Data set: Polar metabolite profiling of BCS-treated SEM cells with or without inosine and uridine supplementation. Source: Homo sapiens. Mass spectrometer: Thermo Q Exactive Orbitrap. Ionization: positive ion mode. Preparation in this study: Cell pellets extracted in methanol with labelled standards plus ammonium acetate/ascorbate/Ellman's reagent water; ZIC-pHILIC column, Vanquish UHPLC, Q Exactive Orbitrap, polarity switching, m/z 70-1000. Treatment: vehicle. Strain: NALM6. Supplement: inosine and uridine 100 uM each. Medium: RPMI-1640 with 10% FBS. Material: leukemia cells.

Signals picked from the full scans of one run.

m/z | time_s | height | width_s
295.211 | 519 | 1.6e5 | 22
123.080 | 519 | 1.3e5 | 17
130.061 | 519 | 1.3e5 | 11
123.091 | 519 | 9.2e4 | 10
150.066 | 521 | 9.2e5 | 5
88.039 | 521 | 9.1e5 | 21
71.073 | 521 | 2.7e5 | 9
630.083 | 521 | 1.9e5 | 16
256.175 | 521 | 1.8e5 | 28
164.091 | 521 | 1.5e5 | 8
174.076 | 521 | 1.4e5 | 21
529.047 | 521 | 1.4e5 | 18
244.165 | 521 | 1.4e5 | 22
340.988 | 521 | 1.1e5 | 10
691.137 | 522 | 6.2e5 | 16
298.096 | 522 | 3.9e5 | 16
291.068 | 522 | 2.6e5 | 18
148.014 | 522 | 2.1e5 | 20
560.078 | 522 | 1.9e5 | 9
405.198 | 522 | 1.8e5 | 10
444.331 | 522 | 1.7e5 | 82
121.045 | 522 | 1.6e5 | 17
784.582 | 522 | 1.5e5 | 14
430.036 | 522 | 1.5e5 | 13
126.266 | 522 | 1.4e5 | 8
364.104 | 522 | 1.2e5 | 11
225.080 | 522 | 1.2e5 | 13
202.071 | 523 | 2.8e5 | 33
376.026 | 523 | 2.7e5 | 10
543.026 | 523 | 2.0e5 | 13
167.082 | 523 | 1.9e5 | 143
394.352 | 523 | 1.7e5 | 96
188.091 | 523 | 1.7e5 | 9
314.108 | 523 | 1.4e5 | 7
242.066 | 523 | 1.3e5 | 15
149.081 | 523 | 9.4e4 | 7
309.079 | 524 | 6.8e5 | 16
530.055 | 524 | 6.3e5 | 16
92.046 | 524 | 3.9e5 | 16
96.044 | 524 | 3.0e5 | 23
280.162 | 524 | 1.6e5 | 8
157.061 | 524 | 1.3e5 | 13
163.079 | 525 | 6.0e5 | 22
198.149 | 525 | 2.0e5 | 190
141.066 | 525 | 1.0e5 | 6
310.112 | 526 | 3.0e5 | 38
309.227 | 526 | 2.4e5 | 85
488.358 | 526 | 2.2e5 | 62
422.337 | 526 | 1.5e5 | 20
131.118 | 527 | 3.8e5 | 45
663.453 | 527 | 2.5e5 | 78
329.005 | 527 | 2.4e5 | 137
263.049 | 527 | 2.0e5 | 20
164.067 | 527 | 1.7e5 | 28
315.079 | 529 | 6.7e5 | 16
298.039 | 529 | 3.5e5 | 33
177.106 | 529 | 2.3e5 | 16
475.048 | 529 | 2.1e5 | 20
102.091 | 529 | 2.0e5 | 15
147.092 | 529 | 1.8e5 | 91
125.071 | 529 | 1.6e5 | 38
261.071 | 529 | 1.5e5 | 28
720.588 | 529 | 1.5e5 | 10
230.175 | 529 | 1.4e5 | 20
716.155 | 529 | 1.4e5 | 11
382.097 | 529 | 1.4e5 | 10
158.045 | 529 | 1.1e5 | 10
184.004 | 530 | 8.8e5 | 8
336.140 | 530 | 3.4e5 | 12
478.084 | 530 | 2.9e5 | 22
446.068 | 530 | 2.6e5 | 25
355.011 | 530 | 2.2e5 | 14
140.011 | 530 | 1.9e5 | 20
196.060 | 530 | 1.8e5 | 38
357.008 | 530 | 1.7e5 | 9
353.324 | 530 | 1.3e5 | 15
177.087 | 530 | 1.3e5 | 25
774.597 | 530 | 1.1e5 | 5
584.145 | 531 | 6.8e5 | 13
195.003 | 531 | 4.8e5 | 15
438.378 | 531 | 1.9e5 | 66
703.573 | 531 | 1.8e5 | 76
746.568 | 531 | 1.3e5 | 29
170.045 | 531 | 1.2e5 | 15
322.095 | 531 | 1.2e5 | 13
238.092 | 532 | 9.7e5 | 44
454.119 | 532 | 6.1e5 | 23
409.077 | 532 | 5.1e5 | 18
261.060 | 532 | 4.4e5 | 23
214.180 | 532 | 2.8e5 | 45
321.045 | 532 | 2.5e5 | 10
178.159 | 532 | 2.3e5 | 140
174.128 | 532 | 1.6e5 | 23
464.092 | 532 | 1.1e5 | 12
215.016 | 533 | 2.6e5 | 13
263.002 | 533 | 2.4e5 | 26
462.092 | 533 | 1.8e5 | 21
810.598 | 533 | 1.7e5 | 16
221.003 | 533 | 1.6e5 | 9
358.367 | 533 | 1.4e5 | 31
735.571 | 533 | 1.0e5 | 9
395.160 | 533 | 9.3e4 | 9
438.095 | 534 | 1.8e5 | 29
329.048 | 534 | 1.8e5 | 18
208.169 | 534 | 1.4e5 | 21
382.042 | 534 | 1.2e5 | 8
71.939 | 534 | 1.1e5 | 25
407.081 | 534 | 1.0e5 | 8
264.054 | 534 | 9.9e4 | 13
301.052 | 536 | 6.6e5 | 16
264.047 | 536 | 2.7e5 | 39
463.088 | 537 | 5.9e5 | 22
138.055 | 537 | 5.2e5 | 6
489.115 | 537 | 2.3e5 | 13
490.176 | 537 | 2.2e5 | 32
251.095 | 537 | 1.9e5 | 32
512.124 | 537 | 1.8e5 | 33
150.027 | 537 | 1.8e5 | 166
548.504 | 537 | 8.5e4 | 14
216.196 | 537 | 8.4e4 | 9
130.054 | 538 | 2.0e5 | 13
234.077 | 538 | 1.5e5 | 15
145.050 | 538 | 1.4e5 | 16
772.618 | 538 | 1.4e5 | 30
302.086 | 539 | 6.4e5 | 15
279.071 | 539 | 4.1e5 | 46
360.149 | 539 | 2.7e5 | 40
325.043 | 539 | 2.5e5 | 12
380.099 | 539 | 1.8e5 | 32
140.034 | 539 | 1.1e5 | 14
335.058 | 540 | 3.8e5 | 35
86.096 | 540 | 3.1e5 | 35
460.203 | 540 | 2.4e5 | 105
331.066 | 540 | 2.0e5 | 31
350.088 | 540 | 1.9e5 | 15
172.072 | 540 | 1.2e5 | 17
428.139 | 541 | 1.8e5 | 30
774.598 | 541 | 1.1e5 | 10
491.032 | 541 | 1.1e5 | 8
461.358 | 542 | 9.5e5 | 87
625.114 | 542 | 7.1e5 | 17
212.043 | 542 | 5.5e5 | 12
457.303 | 542 | 4.7e5 | 37
340.027 | 542 | 3.2e5 | 16
251.185 | 542 | 2.2e5 | 43
134.117 | 542 | 2.0e5 | 35
410.373 | 542 | 1.7e5 | 83
744.589 | 542 | 1.6e5 | 62
190.050 | 542 | 1.4e5 | 17
123.092 | 542 | 1.3e5 | 23
444.379 | 544 | 5.5e5 | 338
229.199 | 544 | 3.1e5 | 237
721.506 | 544 | 2.9e5 | 184
758.567 | 544 | 2.4e5 | 77
733.555 | 544 | 1.9e5 | 54
790.621 | 544 | 1.9e5 | 56
680.478 | 544 | 1.9e5 | 120
200.164 | 544 | 1.4e5 | 35
179.064 | 544 | 1.3e5 | 17
302.243 | 544 | 1.3e5 | 9
384.295 | 544 | 1.3e5 | 15
280.162 | 544 | 1.2e5 | 24
602.156 | 544 | 1.1e5 | 12
774.634 | 544 | 1.0e5 | 17
283.175 | 544 | 1.0e5 | 9
71.939 | 544 | 9.7e4 | 8
371.315 | 544 | 8.7e4 | 7
128.107 | 544 | 8.1e4 | 13
405.009 | 545 | 6.3e5 | 15
313.143 | 545 | 5.1e5 | 179
412.389 | 545 | 2.2e5 | 81
193.159 | 545 | 1.6e5 | 21
240.050 | 545 | 1.2e5 | 13
720.588 | 545 | 1.1e5 | 8
204.082 | 545 | 1.1e5 | 9
242.175 | 545 | 1.0e5 | 7
320.060 | 546 | 8.1e5 | 39
184.140 | 546 | 8.0e5 | 10
184.005 | 546 | 6.8e5 | 9
422.035 | 546 | 5.0e5 | 14
256.094 | 546 | 3.2e5 | 24
354.102 | 546 | 1.6e5 | 36
791.153 | 546 | 1.2e5 | 8
133.079 | 546 | 1.1e5 | 12
168.065 | 547 | 5.7e5 | 15
260.053 | 547 | 4.5e5 | 14
187.080 | 547 | 3.0e5 | 18
125.090 | 547 | 1.6e5 | 22
270.148 | 547 | 1.5e5 | 33
123.080 | 547 | 1.0e5 | 17
324.058 | 548 | 3.5e5 | 14
965.098 | 548 | 1.7e5 | 15
626.117 | 548 | 1.4e5 | 12
508.187 | 548 | 1.2e5 | 10
615.153 | 549 | 4.3e5 | 14
308.097 | 549 | 2.9e5 | 37
277.055 | 549 | 2.0e5 | 31
198.040 | 549 | 1.9e5 | 25
123.100 | 549 | 1.8e5 | 102
292.102 | 549 | 1.1e5 | 8
207.061 | 549 | 1.1e5 | 9
320.108 | 551 | 5.1e5 | 21
287.087 | 551 | 4.0e5 | 16
276.119 | 551 | 3.8e5 | 17
214.035 | 551 | 3.6e5 | 12
718.573 | 551 | 2.6e5 | 36
652.052 | 551 | 2.1e5 | 22
734.567 | 551 | 2.0e5 | 71
416.103 | 551 | 1.9e5 | 14
184.096 | 551 | 1.7e5 | 18
209.154 | 551 | 1.6e5 | 23
350.326 | 551 | 1.1e5 | 8
81.045 | 551 | 1.1e5 | 32
126.055 | 552 | 3.5e5 | 32
245.194 | 552 | 2.0e5 | 110
325.112 | 552 | 2.0e5 | 23
722.508 | 552 | 1.8e5 | 64
176.092 | 552 | 1.7e5 | 67
211.169 | 552 | 1.6e5 | 167
167.068 | 552 | 1.6e5 | 16
295.211 | 552 | 1.5e5 | 42
747.608 | 552 | 1.5e5 | 70
274.092 | 552 | 1.4e5 | 13
148.066 | 552 | 1.4e5 | 10
366.108 | 552 | 1.4e5 | 9
74.024 | 552 | 1.3e5 | 20
708.488 | 552 | 1.3e5 | 9
426.991 | 552 | 1.1e5 | 10
255.064 | 553 | 6.5e5 | 13
285.094 | 553 | 3.1e5 | 183
184.090 | 553 | 2.5e5 | 39
243.061 | 553 | 2.3e5 | 18
418.155 | 553 | 2.2e5 | 20
190.071 | 553 | 2.1e5 | 60
245.077 | 553 | 2.0e5 | 32
125.076 | 553 | 1.8e5 | 62
132.102 | 553 | 1.8e5 | 80
163.060 | 553 | 1.5e5 | 10
323.060 | 553 | 1.5e5 | 40
71.939 | 553 | 1.3e5 | 89
222.097 | 553 | 1.3e5 | 12
392.118 | 553 | 1.3e5 | 8
422.109 | 553 | 1.2e5 | 12
381.079 | 553 | 1.2e5 | 17
254.087 | 553 | 1.1e5 | 10
257.076 | 554 | 6.9e5 | 37
303.082 | 554 | 5.3e5 | 6
184.142 | 554 | 5.3e5 | 18
757.087 | 554 | 5.1e5 | 13
166.064 | 554 | 3.1e5 | 18
279.090 | 554 | 2.9e5 | 7
336.326 | 554 | 2.7e5 | 204
412.089 | 554 | 2.6e5 | 24
185.056 | 554 | 2.1e5 | 27
436.108 | 554 | 2.1e5 | 52
100.039 | 554 | 2.1e5 | 22
148.054 | 554 | 1.9e5 | 17
354.336 | 554 | 1.8e5 | 140
170.045 | 554 | 1.5e5 | 15
262.092 | 554 | 1.4e5 | 5
172.141 | 554 | 1.4e5 | 60
217.082 | 554 | 1.3e5 | 8
182.081 | 554 | 1.1e5 | 8
319.076 | 555 | 8.1e5 | 16
128.034 | 555 | 6.8e5 | 31
307.065 | 555 | 6.7e5 | 40
233.065 | 555 | 5.9e5 | 14
178.071 | 555 | 4.7e5 | 67
424.089 | 555 | 3.7e5 | 16
271.044 | 555 | 2.6e5 | 20
532.385 | 555 | 2.4e5 | 91
166.065 | 555 | 2.4e5 | 6
343.123 | 555 | 2.2e5 | 24
450.018 | 555 | 2.0e5 | 31
286.076 | 555 | 1.6e5 | 10
127.039 | 555 | 1.5e5 | 63
526.431 | 555 | 1.3e5 | 14
291.069 | 555 | 1.1e5 | 9
418.118 | 556 | 4.9e5 | 15
276.090 | 556 | 3.6e5 | 20
231.061 | 556 | 3.4e5 | 15
216.050 | 556 | 3.0e5 | 18
348.070 | 556 | 2.8e5 | 32
403.305 | 556 | 2.6e5 | 137
225.080 | 556 | 2.5e5 | 42
301.066 | 556 | 2.5e5 | 14
283.078 | 556 | 2.0e5 | 44
306.082 | 556 | 1.9e5 | 22
72.044 | 556 | 1.7e5 | 33
417.044 | 556 | 1.7e5 | 25
347.097 | 556 | 1.6e5 | 18
127.050 | 556 | 1.4e5 | 33
140.034 | 556 | 1.3e5 | 78
426.124 | 556 | 1.3e5 | 85
159.029 | 556 | 1.2e5 | 23
423.093 | 556 | 1.1e5 | 9
235.092 | 557 | 6.3e5 | 18
325.076 | 557 | 6.3e5 | 24
137.046 | 557 | 6.3e5 | 16
215.055 | 557 | 4.2e5 | 15
451.050 | 557 | 3.6e5 | 17
371.036 | 557 | 1.7e5 | 14
190.107 | 557 | 1.7e5 | 136
97.028 | 557 | 1.6e5 | 28
380.118 | 557 | 1.5e5 | 22
524.106 | 557 | 1.5e5 | 18
514.121 | 557 | 1.4e5 | 8
129.018 | 559 | 6.3e5 | 25
263.076 | 559 | 5.9e5 | 37
146.045 | 559 | 5.0e5 | 28
132.029 | 559 | 3.9e5 | 18
215.016 | 559 | 3.9e5 | 17
90.091 | 559 | 3.7e5 | 104
277.139 | 559 | 3.6e5 | 18
329.061 | 559 | 3.1e5 | 18
235.056 | 559 | 2.4e5 | 29
380.167 | 559 | 2.3e5 | 116
243.050 | 559 | 2.2e5 | 55
249.000 | 559 | 2.0e5 | 18
381.100 | 559 | 2.0e5 | 10
256.030 | 559 | 1.6e5 | 12
813.682 | 559 | 1.5e5 | 57
199.144 | 559 | 1.5e5 | 27
379.086 | 559 | 1.4e5 | 29
175.148 | 559 | 1.1e5 | 10
228.071 | 560 | 8.5e5 | 15
156.029 | 560 | 7.6e5 | 23
433.039 | 560 | 3.9e5 | 17
187.071 | 560 | 3.6e5 | 13
215.066 | 560 | 3.4e5 | 17
245.065 | 560 | 3.3e5 | 33
249.045 | 560 | 3.3e5 | 14
272.087 | 560 | 2.9e5 | 18
490.140 | 560 | 2.7e5 | 20
255.008 | 560 | 2.4e5 | 36
335.096 | 560 | 2.4e5 | 35
292.113 | 560 | 1.8e5 | 16
400.108 | 560 | 1.7e5 | 29
144.029 | 560 | 1.7e5 | 23
158.045 | 560 | 1.6e5 | 52
197.044 | 560 | 1.5e5 | 14
284.097 | 560 | 1.5e5 | 30
307.077 | 560 | 1.5e5 | 9
193.034 | 560 | 1.4e5 | 13
329.048 | 560 | 1.1e5 | 13
208.045 | 561 | 5.4e5 | 27
350.071 | 561 | 5.3e5 | 35
157.013 | 561 | 4.1e5 | 16
234.061 | 561 | 3.5e5 | 33
381.042 | 561 | 2.8e5 | 22
211.045 | 561 | 2.2e5 | 17
390.063 | 561 | 2.1e5 | 51
425.053 | 561 | 1.8e5 | 12
172.024 | 561 | 1.5e5 | 91
414.060 | 561 | 1.4e5 | 16
173.056 | 562 | 2.0e5 | 44
219.057 | 562 | 1.9e5 | 32
128.071 | 562 | 1.7e5 | 160
129.102 | 562 | 1.6e5 | 55
353.107 | 562 | 1.5e5 | 38
422.337 | 562 | 1.4e5 | 76
361.076 | 562 | 1.4e5 | 20
270.059 | 562 | 1.3e5 | 39
171.040 | 562 | 1.3e5 | 22
295.113 | 563 | 9.1e5 | 8
260.076 | 563 | 8.7e5 | 19
324.092 | 563 | 8.2e5 | 21
446.094 | 563 | 8.0e5 | 14
239.066 | 563 | 7.9e5 | 5
304.066 | 563 | 7.3e5 | 5
303.082 | 563 | 7.2e5 | 5
291.082 | 563 | 6.5e5 | 17
276.071 | 563 | 6.0e5 | 29
339.103 | 563 | 4.8e5 | 13
288.071 | 563 | 4.6e5 | 14
368.082 | 563 | 4.2e5 | 8
472.129 | 563 | 3.4e5 | 32
242.066 | 563 | 3.2e5 | 30
427.087 | 563 | 2.9e5 | 20
164.055 | 563 | 2.9e5 | 23
175.023 | 563 | 2.8e5 | 17
258.060 | 563 | 2.6e5 | 31
451.119 | 563 | 2.4e5 | 20
445.097 | 563 | 2.1e5 | 12
113.023 | 563 | 2.1e5 | 30
185.092 | 563 | 2.0e5 | 56
212.056 | 563 | 1.8e5 | 30
172.061 | 563 | 1.8e5 | 29
218.066 | 563 | 1.7e5 | 42
488.124 | 563 | 1.6e5 | 13
312.114 | 563 | 1.5e5 | 15
444.134 | 563 | 1.5e5 | 46
409.076 | 563 | 1.3e5 | 9
128.143 | 563 | 1.2e5 | 79
240.050 | 563 | 1.1e5 | 16
230.175 | 563 | 1.1e5 | 6
126.019 | 563 | 1.1e5 | 6
315.174 | 563 | 1.1e5 | 9
204.050 | 564 | 6.1e5 | 16
262.103 | 564 | 5.2e5 | 21
